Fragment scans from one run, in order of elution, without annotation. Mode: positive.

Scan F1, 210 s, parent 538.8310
80.0538:175 87.0422:154 89.0584:820 90.0619:71 102.0677:179 117.0897:74 124.0786:133 131.0694:142 133.0846:999 134.0888:59 146.0917:142 155.0958:230 175.0971:80 177.1105:723 199.1248:229 221.1371:351 243.1497:196 309.1855:67

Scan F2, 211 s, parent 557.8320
80.0544:158 87.0422:170 89.0579:999 133.0848:872 155.1000:150 177.1113:645 199.1235:119 221.1342:251 232.1280:136 243.1503:168 254.1411:104 265.1649:144 298.1716:113 546.8392:221 549.3170:270 549.8173:161 550.3237:129 557.8305:291

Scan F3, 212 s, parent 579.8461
89.0582:999 133.0850:972 144.0760:192 166.0896:252 177.1108:705 188.1018:188 210.1186:152 221.1377:209 232.1282:220 254.1418:193 276.1522:149 560.8498:165 568.8532:290 571.3312:491 571.8337:381 577.3650:247 577.8642:155 579.8450:994

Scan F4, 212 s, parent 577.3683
89.0579:774 133.0852:999 144.0767:121 166.0918:107 177.1111:231 188.1009:152 210.1124:239 221.1368:123 232.1282:112 252.1683:96 276.1548:142 295.6877:107 568.8509:411 569.3515:194 571.3353:425 571.8332:386 575.2757:103 575.3208:333

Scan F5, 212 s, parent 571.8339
87.0420:144 89.0582:813 133.0845:999 144.0733:68 155.0978:100 166.0886:195 175.0960:64 177.1101:430 188.1011:163 199.1257:101 210.1159:177 221.1378:228 232.1273:171 254.1422:115 265.1648:62 276.1565:103 569.3119:120 571.8352:81

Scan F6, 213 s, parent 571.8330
87.0423:177 89.0591:999 133.0843:764 134.0876:87 144.0765:125 146.0913:83 166.0921:125 177.1112:572 188.1056:155 199.1225:87 210.1133:225 221.1379:300 232.1298:153 243.1523:126 254.1393:86 265.1626:117 276.1527:95 568.8481:94

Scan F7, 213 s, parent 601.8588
89.0578:696 133.0850:901 144.0758:226 166.0885:167 177.1100:508 188.1008:211 221.1366:148 232.1285:145 254.1426:292 582.3531:124 590.8640:201 591.3671:207 593.3474:504 593.8475:417 594.3546:166 599.3872:199 599.8820:218 601.8593:999

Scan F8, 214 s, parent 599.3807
89.0580:999 133.0846:626 144.0762:123 166.0894:110 177.1110:356 210.1187:90 221.1380:132 254.1405:108 276.1511:104 295.6908:107 298.1617:117 590.8693:298 591.3809:215 591.8719:154 593.3500:385 593.8564:162 597.3292:115 599.3775:298

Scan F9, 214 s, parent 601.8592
89.0586:883 133.0844:812 144.0746:185 166.0884:268 177.1106:496 210.1166:129 221.1370:190 232.1276:184 254.1392:138 582.3555:104 590.8746:240 591.3636:263 593.3413:594 593.8480:435 594.3533:208 599.3813:242 599.8859:176 601.8596:999

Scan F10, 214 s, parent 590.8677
87.0412:81 89.0584:626 131.0678:89 133.0843:999 155.1009:66 166.0899:163 177.1107:339 188.1039:135 199.1243:183 210.1214:85 221.1354:136 232.1314:150 243.1521:159 265.1641:101 295.6889:71 587.8350:68 589.3164:273 590.8638:70

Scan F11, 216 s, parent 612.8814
87.0435:86 89.0580:999 124.0808:111 133.0841:905 144.0757:123 166.0877:235 177.1100:548 199.1250:142 210.1151:130 221.1376:238 232.1287:95 254.1424:148 265.1633:123 295.6897:91 467.2406:144 468.2505:99 604.3817:94 611.3276:525

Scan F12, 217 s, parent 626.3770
89.0584:307 102.0658:61 133.0844:436 144.0758:64 155.0983:64 175.0944:68 177.1113:358 199.1223:84 221.1376:176 243.1490:73 254.1421:70 265.1618:97 615.3564:85 615.8584:65 623.0320:999 623.8721:202 624.0302:301 624.3743:206

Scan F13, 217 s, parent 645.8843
89.0579:612 133.0855:685 144.0755:192 166.0903:102 177.1120:396 221.1365:153 232.1279:135 626.8820:88 634.8951:253 635.3977:290 635.8958:167 637.3744:351 637.8745:272 638.3750:172 643.4106:230 643.9056:280 644.0198:162 645.8881:999

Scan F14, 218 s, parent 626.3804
87.0413:64 89.0584:401 102.0666:63 131.0683:57 133.0840:441 155.0984:104 177.1111:508 199.1247:135 221.1368:244 243.1519:100 265.1613:118 309.1945:62 615.3605:54 615.8517:52 623.0306:999 623.8778:135 624.0328:280 624.3737:90

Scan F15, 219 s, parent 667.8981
89.0583:450 133.0843:374 144.0776:274 149.0295:78 166.0835:71 177.1117:328 210.1136:98 221.1399:67 254.1397:107 277.0913:73 298.1707:118 656.9037:313 657.4107:121 659.3844:174 659.8895:289 665.4183:436 665.9229:162 667.8959:999

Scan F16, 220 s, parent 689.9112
87.0415:120 89.0577:471 122.0598:94 133.0837:440 177.1118:449 188.0995:98 221.1376:115 287.1454:98 295.6822:81 343.1633:80 678.9296:137 679.4218:209 679.9443:101 681.9036:146 686.8584:89 687.4357:309 687.9391:217 689.9147:999

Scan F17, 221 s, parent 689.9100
81.0346:144 89.0584:536 133.0840:643 144.0773:115 166.0899:344 177.1107:428 192.1001:140 254.1398:196 330.1550:155 393.2070:119 678.9108:297 679.4244:254 681.3998:468 681.9128:207 687.4341:554 687.9445:508 688.2556:115 689.9106:999

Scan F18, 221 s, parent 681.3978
80.0533:90 89.0586:599 133.0849:999 166.0877:316 177.1094:286 188.1008:138 210.1196:112 232.1261:202 243.1413:90 252.1673:108 298.1623:90 317.7080:120 371.2269:90 389.2499:92 677.8732:148 678.3658:157 678.9495:108 679.4107:92

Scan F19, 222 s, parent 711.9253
79.0528:66 89.0579:400 133.0832:652 144.0745:77 177.1111:238 193.0437:72 194.0426:67 206.9893:78 221.1370:71 572.7582:75 700.9380:89 701.4291:135 701.9375:154 703.4150:383 703.9175:125 709.4547:332 709.9427:216 711.9256:999

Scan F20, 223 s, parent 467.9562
80.0532:212 89.0585:868 90.0604:104 102.0667:206 124.0795:437 133.0842:999 144.0743:196 155.0963:264 164.1037:120 166.0848:251 177.1108:410 188.1015:302 190.1209:127 210.1130:104 215.1241:270 221.1418:311 235.8033:112 453.2641:106

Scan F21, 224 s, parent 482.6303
80.0528:110 87.0409:148 89.0584:943 124.0783:117 133.0846:999 134.0891:130 144.0740:216 146.0932:108 155.0990:341 166.0908:420 177.1099:703 188.1032:380 190.1209:121 199.1252:218 210.1168:113 221.1369:398 232.1323:116 243.1512:161

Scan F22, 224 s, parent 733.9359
89.0590:506 133.0836:596 166.0903:127 177.1141:252 188.0737:127 188.1010:144 221.1374:203 240.1178:127 254.1379:112 714.4338:110 722.9447:291 723.4445:164 725.4278:186 726.4315:130 731.4650:552 731.9572:342 732.4175:134 733.9404:999

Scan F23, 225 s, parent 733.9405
89.0570:348 133.0868:582 144.0763:410 159.1027:162 177.1100:665 178.1174:134 180.1000:248 221.1387:224 265.1646:227 545.1335:145 723.4460:176 725.4272:324 730.3772:141 730.9433:158 731.2988:196 731.4615:892 731.9667:451 733.9355:999

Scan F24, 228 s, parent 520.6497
80.0531:180 89.0582:877 102.0663:116 117.0900:105 124.0793:204 133.0834:999 134.0895:76 144.0756:132 146.0941:199 155.0989:343 166.0887:93 168.1065:140 177.1112:827 188.1017:142 199.1236:227 210.1153:72 221.1381:419 232.1290:132

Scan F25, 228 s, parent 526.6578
80.0542:144 89.0586:610 102.0674:261 117.0893:104 124.0806:179 133.0844:999 144.0746:103 146.0938:164 155.0983:173 166.0914:151 177.1116:727 188.1027:285 199.1243:225 221.1368:248 232.1248:84 243.1527:102 254.1467:203 265.1645:272

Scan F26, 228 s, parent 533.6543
87.0417:250 89.0584:999 102.0673:193 111.0719:122 133.0850:407 144.0808:232 155.1004:106 166.0883:281 177.1116:609 188.1013:434 199.1242:102 210.1137:171 221.1376:324 232.1291:244 243.1230:109 243.1527:253 263.1279:139 265.1627:126

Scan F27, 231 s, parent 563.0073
89.0584:705 90.0637:165 102.0655:176 124.0772:213 133.0851:999 143.9906:107 144.0739:281 146.0889:217 155.0971:376 164.1017:153 177.1119:988 190.1184:159 199.1218:307 212.1322:110 221.1403:412 232.1300:131 283.1913:107 561.3055:125

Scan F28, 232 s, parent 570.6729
80.0500:116 87.0419:151 89.0589:999 124.0813:247 133.0840:635 144.0765:240 155.0954:174 166.0893:309 173.0780:116 177.1125:293 188.1013:142 199.1240:187 221.1376:208 232.1330:114 243.1528:247 265.1640:176 283.1772:126 564.6503:119

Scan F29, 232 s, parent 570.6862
89.0580:886 102.0656:267 103.0392:172 117.0913:131 124.0797:147 131.0672:242 133.0835:999 144.0773:149 155.0939:170 166.0877:264 177.1113:574 188.1013:179 199.1256:185 210.1169:199 221.1421:335 232.1299:201 320.1787:127 331.1979:138

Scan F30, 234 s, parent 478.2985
380.3305:794 381.3338:234 382.3333:30 398.3416:221 399.3461:100 478.2986:999

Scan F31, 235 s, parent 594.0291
87.0417:154 89.0574:611 102.0662:188 122.0676:160 124.0816:210 133.0837:999 155.0980:305 177.1115:651 199.1262:210 221.1365:370 243.1469:228 255.2121:157 343.1663:703 344.1658:284 532.2719:148 554.2734:148 591.3162:679 592.3155:351

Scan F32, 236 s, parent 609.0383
89.0573:674 102.0658:478 124.0793:498 131.0703:208 133.0844:999 155.0971:215 177.1100:674 180.0995:869 199.1249:241 245.1367:182 257.1276:179 265.1673:254 303.1673:599 304.1688:228 358.1664:182 359.1759:182 450.2258:192 606.3106:277

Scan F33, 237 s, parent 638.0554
89.0583:538 102.0656:166 103.0421:111 133.0847:361 175.0956:125 177.1095:999 212.1360:130 221.1434:122 232.1731:103 253.1341:122 284.1387:98 301.1537:166 315.2035:100 439.2602:130 569.3253:103 599.2551:100 636.3092:114 636.3748:174

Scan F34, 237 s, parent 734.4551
81.0362:100 93.0653:92 125.1012:92 133.0848:233 215.1269:999 216.1290:144 255.0959:100 259.1523:181 303.1836:152 319.2036:114 347.2044:184 538.2964:127 613.3287:127 655.7938:114 682.4533:114 717.4301:108 732.4327:119 734.4532:837

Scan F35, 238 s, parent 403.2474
97.0628:72 163.1101:61 181.1213:38 191.1049:36 227.1408:36 321.2209:81 323.2409:35 325.2150:39 339.2307:67 341.2463:40 349.2134:125 367.2260:172 368.2243:41 369.2413:97 385.2354:205 386.2368:91 387.2496:165 403.2488:999

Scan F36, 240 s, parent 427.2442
79.9910:25 117.0898:136 118.1166:25 121.8710:27 126.0637:22 154.0846:31 175.1350:33 183.1143:24 193.1381:24 225.0892:22 251.1891:27 299.2107:22 300.1846:26 365.8282:22 391.2756:30 425.2184:93 425.2997:45 427.2423:999

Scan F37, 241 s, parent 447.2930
103.0393:20 128.0692:18 161.1316:42 213.1617:14 271.2097:29 375.2898:14 401.1004:14 412.2633:18 413.6917:17 414.7957:16 415.2746:14 419.1608:17 428.3155:219 429.3168:44 430.3281:115 444.2619:23 445.2225:23 447.2932:999

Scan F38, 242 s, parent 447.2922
121.0951:26 128.0710:49 156.1032:31 255.2081:29 259.1527:23 273.2256:39 325.2548:23 353.2431:23 391.2888:27 410.3078:29 421.1623:24 428.3160:345 429.3158:142 430.3327:204 430.5152:31 431.3404:36 445.2344:24 447.2934:999

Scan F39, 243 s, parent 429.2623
79.0526:36 116.0690:38 131.0791:36 136.0748:32 143.0819:33 214.1415:39 215.0999:37 248.0864:37 255.1011:33 255.2100:36 309.1340:32 314.2206:35 375.2199:32 414.3365:65 427.1894:41 427.2646:147 427.3108:51 429.2620:999

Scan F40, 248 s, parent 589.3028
299.1416:90 332.1716:47 333.1815:147 334.1851:55 343.1632:84 346.1929:187 347.1955:136 348.2029:160 392.1945:54 404.1967:51 406.2105:252 407.2140:60 421.2330:174 422.2302:61 464.2188:469 465.2245:542 466.2313:231 589.3027:999

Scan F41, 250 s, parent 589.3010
299.1365:157 301.1499:75 318.1593:65 333.1824:234 334.1867:172 346.1917:545 347.1932:125 348.2023:229 392.1960:151 405.1962:90 406.2112:170 407.2177:83 421.2332:186 464.2166:617 465.2222:725 466.2303:393 467.2294:128 589.3042:999

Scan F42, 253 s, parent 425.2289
111.0801:32 119.0881:74 139.0763:35 152.0761:36 213.1564:59 221.1426:48 249.1628:49 251.0751:32 271.1674:43 284.1936:34 330.9891:32 352.2419:39 353.2442:44 376.7068:45 387.2674:43 408.2719:37 423.2062:41 425.2306:999

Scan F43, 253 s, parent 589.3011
299.1375:179 332.1752:123 333.1850:308 343.1625:109 346.1905:522 347.1931:89 348.2047:252 349.2126:81 362.2242:75 392.1974:141 406.2061:131 421.2343:133 447.2133:78 464.2162:904 465.2243:651 466.2304:577 467.2398:127 589.3032:999

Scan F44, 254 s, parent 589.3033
133.0845:33 253.1325:36 299.1345:65 333.1837:181 334.1859:40 346.1910:235 347.1915:67 348.2065:136 392.1955:50 406.2137:118 407.2152:35 421.2363:93 422.2373:31 447.2125:32 464.2182:337 465.2235:403 466.2319:98 589.3032:999

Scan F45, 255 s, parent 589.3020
133.0846:74 299.1398:147 318.1598:72 333.1834:233 346.1898:348 347.1949:89 348.2080:166 392.1934:104 405.2068:62 406.2089:184 407.2190:62 421.2319:83 447.2272:54 464.2189:659 465.2260:647 466.2297:311 467.2311:78 589.3022:999

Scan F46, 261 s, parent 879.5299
243.1376:234 307.2392:195 335.2349:114 351.2281:92 353.2463:915 354.2513:201 357.2780:622 358.2829:159 369.2405:210 371.2555:348 372.2599:144 387.2563:166 389.2673:658 390.2699:154 405.2635:342 406.2647:145 407.2786:999 408.2818:215

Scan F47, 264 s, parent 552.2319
89.0554:91 135.1151:156 221.1368:91 223.8253:91 326.1779:94 369.2413:89 396.2226:87 400.1750:111 413.2337:551 431.2569:87 493.1804:135 494.1980:99 511.2091:209 529.2136:999 530.2206:344 547.2310:209 549.3685:380 550.3612:118

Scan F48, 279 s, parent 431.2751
123.1169:54 131.0480:66 133.1009:46 155.1024:54 158.1144:68 159.0198:60 175.1502:56 217.1228:54 249.1125:52 311.1817:60 331.2560:64 389.2116:48 395.2302:62 409.1831:102 427.1291:50 429.2477:50 429.2780:48 431.2766:999

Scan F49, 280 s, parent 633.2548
162.0743:114 198.0809:147 199.1239:174 212.1292:135 239.1118:138 240.1171:171 273.1582:147 299.1391:489 300.1399:135 301.1505:138 344.1646:126 375.1924:114 427.1579:162 429.1721:126 585.2729:123 603.2926:237 631.3578:120 633.2552:999

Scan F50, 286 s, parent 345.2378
109.0629:126 131.0454:194 145.0610:136 161.0696:165 171.0626:155 184.0787:199 198.0869:121 201.0683:199 214.0719:136 216.0613:276 220.9248:136 241.1883:146 268.2613:170 284.1982:301 285.1949:645 286.1944:252 332.6681:170 343.2131:999

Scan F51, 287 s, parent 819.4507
115.9551:28 121.0975:26 163.1486:28 185.0395:34 217.0313:33 217.9933:30 269.0631:38 281.0614:64 299.0733:55 343.0670:48 361.0768:286 362.0713:31 379.0872:33 405.3125:30 511.1946:29 816.4276:43 816.4691:37 819.4517:999

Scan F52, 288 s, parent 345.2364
172.0390:32 285.1968:47 343.2076:999 345.2386:410

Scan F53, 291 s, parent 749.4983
359.2183:999 360.2209:247 391.2831:52 413.2645:477 414.2702:110 415.2666:31

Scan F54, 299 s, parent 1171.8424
319.2423:35 337.2519:288 338.2543:69 355.2625:873 356.2663:221 357.2727:60 373.2734:981 374.2774:226 375.2834:37 391.2834:999 392.2877:270 393.2895:31 781.5610:562 782.5665:271 783.5726:89

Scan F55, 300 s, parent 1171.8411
337.2510:178 355.2634:788 356.2645:180 357.2742:99 373.2728:922 374.2763:198 375.2776:55 391.2839:999 392.2895:189 781.5615:519 782.5651:272 783.5703:85

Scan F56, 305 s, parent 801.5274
411.2499:999 412.2536:274 413.2627:113 799.5123:43

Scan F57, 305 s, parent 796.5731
325.2521:92 353.2472:39 371.2577:240 372.2604:69 389.2680:158 390.2711:48 406.2945:213 407.2976:66 411.2501:999 412.2534:210 413.2623:46

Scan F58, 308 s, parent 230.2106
103.0622:51 148.0830:21 169.0944:37 172.1385:22 179.1393:31 202.2188:351 202.9924:34 203.1102:28 203.2142:109 211.1523:41 212.2025:168 212.2374:27 213.2012:27 230.2115:999

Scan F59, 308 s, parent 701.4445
145.1015:34 181.1224:39 191.1442:35 225.1624:37 229.1582:50 277.1910:35 316.2838:34 325.2484:59 335.2354:136 353.2485:334 354.2496:92 371.2572:261 372.2541:49 389.2681:999 390.2708:226 391.2766:57 406.3017:41 407.2763:77

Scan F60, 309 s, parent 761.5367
147.1173:35 199.1469:56 213.1639:34 261.1828:39 325.2511:33 335.2352:82 337.2513:78 353.2456:173 355.2628:623 356.2688:137 357.2748:33 371.2576:199 372.2604:57 373.2733:999 374.2759:244 389.2668:561 390.2713:175 761.5274:51

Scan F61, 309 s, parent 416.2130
119.0842:999 120.0867:112 135.0784:172 281.1372:30 373.2705:39

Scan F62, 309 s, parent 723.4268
141.0908:30 178.1272:36 215.1734:40 337.2464:30 355.2600:139 356.2601:34 373.2754:139 374.2772:47 408.3103:61 411.2493:999 412.2523:372 413.2653:501 414.2657:44 429.2607:31 430.2624:30

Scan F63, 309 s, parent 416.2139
119.0840:999 120.0879:114 135.0796:101

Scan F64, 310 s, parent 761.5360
235.1659:77 316.2834:105 319.2434:100 335.2409:182 337.2502:143 353.2432:123 354.2494:172 355.2639:966 356.2679:185 371.2553:244 372.2605:139 373.2733:999 374.2681:262 389.2675:659 390.2767:194 411.2876:148 412.2875:159 761.5443:110

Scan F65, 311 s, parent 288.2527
88.0737:374 97.1003:36 106.0857:999 107.0872:83 111.1118:35 165.0720:35 174.1848:32 227.1980:300 228.2065:57 228.2348:44 229.1914:36 231.0753:31 242.2422:77 270.1827:63 270.2387:42 288.2546:705

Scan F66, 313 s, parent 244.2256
81.0682:49 86.0599:74 113.9477:72 123.1193:82 148.0742:85 155.0512:85 168.9425:46 184.2063:288 202.2179:809 203.2176:64 226.2176:62 228.8710:46 244.2293:999

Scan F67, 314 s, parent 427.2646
155.0156:44 173.0600:32 180.0958:32 183.9852:32 216.0643:43 227.1956:42 254.2468:93 285.2389:999 286.2452:277 365.2048:150 365.2344:64 366.2120:31 391.3077:37 408.2537:173 409.2618:36 410.3036:34 425.2547:61 427.2636:139

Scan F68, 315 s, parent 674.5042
95.0846:130 117.0885:614 131.0673:193 132.0721:201 149.0793:157 152.0525:145 157.0893:118 175.1348:381 176.0316:118 234.1500:130 240.2217:145 296.2022:142 311.2452:122 359.1441:173 646.3184:122 657.4855:169 668.4014:118 674.5073:999

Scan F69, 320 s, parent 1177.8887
339.2678:55 357.2781:999 358.2816:249 359.2850:34 375.2884:127 785.5933:348 786.5972:179 787.5999:49

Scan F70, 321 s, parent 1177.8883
339.2673:56 355.2627:38 357.2784:999 358.2813:262 375.2882:129 376.2913:33 783.5761:45 784.5814:31 785.5940:328 786.5984:165 787.6002:39

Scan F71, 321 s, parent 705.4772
135.1158:52 147.1161:45 195.1363:54 215.1779:51 247.1696:52 261.1831:42 316.2869:43 337.2508:115 338.2562:53 339.2711:47 355.2625:376 356.2658:99 357.2779:999 358.2821:199 359.2866:49 373.2733:271 374.2774:106 375.2854:62

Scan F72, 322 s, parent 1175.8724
339.2666:66 355.2630:108 357.2784:999 358.2815:232 373.2734:109 374.2777:35 375.2877:142 376.2919:30 783.5776:229 784.5808:123 785.5939:270 786.5969:130

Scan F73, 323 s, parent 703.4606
135.1133:46 159.1156:83 183.1158:40 185.1334:46 195.1363:40 211.1472:64 213.1608:55 225.1628:70 261.1851:41 313.2142:55 319.2387:60 337.2499:364 355.2626:991 356.2700:241 357.2779:242 373.2720:999 374.2766:217 375.2836:75

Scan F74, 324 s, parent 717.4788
86.9097:68 121.1006:99 171.1253:77 187.1481:97 195.1214:76 205.1204:71 213.1665:74 225.1613:79 241.1603:171 253.1889:66 319.2511:71 337.2506:407 338.2549:96 355.2624:999 356.2635:412 357.2784:170 373.2737:777 374.2737:173

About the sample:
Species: Homo sapiens
Instrument: maXis
Study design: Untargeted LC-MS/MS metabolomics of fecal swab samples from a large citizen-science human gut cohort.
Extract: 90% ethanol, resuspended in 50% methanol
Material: feces
Clinical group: unhealthy (not otherwise specified)
Project: AmericanGut3K dataset
